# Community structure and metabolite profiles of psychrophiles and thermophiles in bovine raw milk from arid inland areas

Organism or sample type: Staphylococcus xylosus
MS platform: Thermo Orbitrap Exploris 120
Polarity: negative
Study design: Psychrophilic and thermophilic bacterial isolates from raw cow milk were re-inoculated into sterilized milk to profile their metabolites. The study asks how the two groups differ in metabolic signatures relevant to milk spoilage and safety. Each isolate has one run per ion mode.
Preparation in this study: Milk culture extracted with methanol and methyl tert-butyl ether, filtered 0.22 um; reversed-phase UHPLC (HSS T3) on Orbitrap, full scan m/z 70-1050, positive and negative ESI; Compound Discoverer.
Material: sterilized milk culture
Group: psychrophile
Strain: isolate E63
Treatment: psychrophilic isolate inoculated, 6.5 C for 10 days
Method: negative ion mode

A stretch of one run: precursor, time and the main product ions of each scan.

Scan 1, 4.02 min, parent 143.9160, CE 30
ms2 = [(143.9160, 31), (124.9881, 1), (100.9262, 2), (100.0767, 1), (99.9261, 100), (92.9962, 1), (71.0144, 1)]

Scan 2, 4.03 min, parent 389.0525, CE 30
ms2 = [(236.0224, 92), (173.8408, 87), (149.0146, 100), (105.8845, 87)]

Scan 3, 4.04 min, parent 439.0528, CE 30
ms2 = [(407.0284, 17), (363.0383, 24), (348.0144, 34), (336.0515, 30), (335.0440, 32), (321.0663, 17), (321.0256, 71), (320.0192, 14), (305.0321, 45), (304.9920, 12), (304.0248, 17), (293.0321, 24), (289.0357, 14), (289.0007, 64), (277.0372, 100), (275.0567, 21), (269.1320, 12), (261.0407, 16), (261.0054, 35), (249.0404, 26), (245.0077, 14), (233.0471, 27), (174.9574, 34), (108.9951, 12)]

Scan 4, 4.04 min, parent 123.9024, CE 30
ms2 = [(123.9025, 100), (116.9944, 6), (94.0305, 7), (73.9026, 6), (41.0680, 7)]

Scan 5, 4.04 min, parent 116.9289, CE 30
ms2 = [(116.9289, 100), (99.9260, 2), (73.0298, 1)]

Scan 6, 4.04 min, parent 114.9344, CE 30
ms2 = [(114.9345, 100), (71.0141, 7), (60.0573, 6)]

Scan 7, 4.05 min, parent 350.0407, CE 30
ms2 = [(116.9290, 100), (72.2720, 99), (64.4003, 90)]

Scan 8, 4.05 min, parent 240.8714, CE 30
ms2 = [(240.8720, 100), (118.4956, 24), (75.9787, 25), (50.0503, 20)]

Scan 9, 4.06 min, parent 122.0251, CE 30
ms2 = [(122.0251, 100), (94.0305, 19)]

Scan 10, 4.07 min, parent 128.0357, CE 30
ms2 = [(128.0360, 100), (57.9527, 21)]

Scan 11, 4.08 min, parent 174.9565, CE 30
ms2 = [(174.9570, 8), (146.9617, 100), (130.0604, 6), (118.9666, 9), (115.0411, 4), (112.0489, 6), (44.9983, 23)]

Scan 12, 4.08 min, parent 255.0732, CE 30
ms2 = [(237.8704, 77), (98.0252, 100)]

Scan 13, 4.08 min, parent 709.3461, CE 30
ms2 = [(645.3304, 85), (599.3284, 50), (465.2670, 100), (447.2572, 69), (437.2727, 43), (419.2631, 43), (417.2411, 59), (333.1847, 48)]

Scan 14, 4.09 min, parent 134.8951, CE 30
ms2 = [(134.8952, 100), (120.0219, 3), (93.0349, 6), (92.0263, 1)]

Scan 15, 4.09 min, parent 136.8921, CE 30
ms2 = [(136.8921, 100), (82.9856, 7), (49.9020, 8), (41.0615, 7)]

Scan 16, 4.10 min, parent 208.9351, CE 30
ms2 = [(180.5073, 95), (142.1544, 88), (92.7372, 100), (91.9759, 85), (83.2524, 85)]

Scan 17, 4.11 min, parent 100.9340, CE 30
ms2 = [(100.9339, 100), (99.0944, 7), (73.8914, 6), (73.0297, 52), (57.0349, 15)]

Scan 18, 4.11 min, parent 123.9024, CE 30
ms2 = [(123.9026, 100), (94.0305, 7), (90.9637, 7)]

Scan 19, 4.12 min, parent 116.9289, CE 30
ms2 = [(116.9289, 100), (99.9261, 2), (73.0298, 1)]

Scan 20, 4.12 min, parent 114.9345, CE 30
ms2 = [(114.9347, 100), (79.4269, 6), (77.3023, 6), (65.3911, 7), (53.0037, 7), (47.7494, 6)]

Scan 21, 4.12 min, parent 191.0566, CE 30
ms2 = [(191.0584, 50), (184.8395, 29), (173.0465, 100), (129.0199, 78), (101.0251, 35)]

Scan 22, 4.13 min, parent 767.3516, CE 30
ms2 = [(534.9578, 100), (503.3910, 81), (271.5701, 78), (165.9660, 91), (154.5051, 85)]

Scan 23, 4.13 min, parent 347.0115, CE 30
ms2 = [(347.0127, 100), (324.1649, 51), (196.1782, 39), (158.1763, 48), (69.9663, 39)]

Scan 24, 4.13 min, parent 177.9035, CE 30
ms2 = [(177.9040, 100), (149.0191, 28), (131.9277, 23), (131.9149, 29)]

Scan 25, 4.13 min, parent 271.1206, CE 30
ms2 = [(271.1210, 80), (122.0621, 100), (114.9352, 38), (85.0510, 26), (80.8794, 29)]

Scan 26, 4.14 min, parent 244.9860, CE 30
ms2 = [(221.9725, 40), (180.9901, 100), (121.2864, 30), (70.4645, 28), (61.3798, 30)]

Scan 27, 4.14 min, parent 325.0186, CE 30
ms2 = [(285.9401, 96), (204.2214, 92), (169.6744, 90), (130.0579, 96), (97.7400, 100), (89.4516, 93), (83.7552, 86), (59.3601, 87), (59.2309, 85)]

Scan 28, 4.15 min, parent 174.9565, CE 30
ms2 = [(174.9563, 8), (146.9617, 100), (130.0596, 6), (118.9670, 9), (75.9009, 4), (44.9983, 26)]

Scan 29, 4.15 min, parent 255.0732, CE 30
ms2 = [(237.8694, 100), (211.9786, 45), (181.2279, 47), (167.9890, 67), (157.9194, 48), (98.0251, 47), (60.0345, 42)]

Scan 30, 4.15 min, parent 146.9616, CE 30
ms2 = [(125.9857, 32), (118.9670, 100), (111.3001, 32), (102.9338, 67), (102.7653, 35)]

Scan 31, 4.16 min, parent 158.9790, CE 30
ms2 = [(130.9840, 100), (114.9894, 34), (94.3453, 12), (45.6733, 12), (43.3765, 12)]

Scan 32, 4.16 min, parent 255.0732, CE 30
ms2 = [(225.3617, 100), (67.9930, 89), (66.9387, 81), (53.8476, 77)]

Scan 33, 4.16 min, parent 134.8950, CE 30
ms2 = [(134.8951, 100), (93.0353, 1), (92.0258, 1)]

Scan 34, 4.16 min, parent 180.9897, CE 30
ms2 = [(168.0152, 100), (135.8587, 93), (102.2197, 90), (53.8697, 93), (52.5491, 87), (46.8786, 94)]

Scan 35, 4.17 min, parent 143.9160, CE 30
ms2 = [(143.9156, 29), (117.0068, 4), (99.9262, 100), (92.0255, 6)]

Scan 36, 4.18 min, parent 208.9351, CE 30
ms2 = [(191.0573, 87), (121.0302, 53), (76.9705, 100)]

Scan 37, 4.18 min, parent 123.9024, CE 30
ms2 = [(123.9024, 100), (94.0297, 10), (74.5048, 6), (70.5830, 6), (47.1094, 6)]

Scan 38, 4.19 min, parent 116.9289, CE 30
ms2 = [(116.9289, 100), (99.9261, 2), (73.0298, 1)]

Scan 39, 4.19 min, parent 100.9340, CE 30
ms2 = [(100.9340, 100), (73.0296, 43), (59.0140, 10), (57.0346, 10)]

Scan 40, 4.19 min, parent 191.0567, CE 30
ms2 = [(191.0582, 54), (173.0464, 100), (168.8228, 36), (154.0150, 32), (145.1598, 29), (129.0193, 73)]
